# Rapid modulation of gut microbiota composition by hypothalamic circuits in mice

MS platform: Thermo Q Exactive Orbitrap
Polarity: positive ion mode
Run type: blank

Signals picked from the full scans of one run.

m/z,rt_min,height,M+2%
94.065,19.35,1.7e4,-
180.067,19.35,1.3e4,-
148.961,19.35,1.2e4,-
105.953,19.45,3.2e5,-
101.071,19.45,3.1e5,-
97.076,19.45,2.8e5,-
139.087,19.45,2.7e5,-
159.113,19.45,2.6e5,-
143.082,19.45,2.6e5,-
117.066,19.45,2.6e5,-
142.098,19.45,2.5e5,-
122.071,19.45,2.5e5,-
106.086,19.45,2.4e5,-
125.107,19.45,2.4e5,-
112.087,19.45,2.3e5,-
130.097,19.45,2.3e5,-
73.076,19.45,2.2e5,-
140.082,19.45,2.2e5,-
111.092,19.45,2.1e5,-
133.097,19.45,2.0e5,-
143.118,19.45,1.9e5,-
154.097,19.45,1.8e5,-
153.102,19.45,1.7e5,-
131.118,19.45,1.7e5,-
169.097,19.45,1.6e5,-
136.087,19.45,1.6e5,-
123.092,19.45,1.6e5,-
156.113,19.45,1.6e5,-
168.113,19.45,1.5e5,-
145.979,19.45,1.5e5,-
116.082,19.45,1.5e5,-
124.087,19.45,1.4e5,-
138.103,19.45,1.3e5,-
102.066,19.45,1.3e5,-
139.123,19.45,1.3e5,-
85.076,19.45,1.3e5,-
110.071,19.45,1.1e5,-
98.071,19.45,1.1e5,-
155.081,19.45,1.0e5,-
113.107,19.45,1.0e5,-
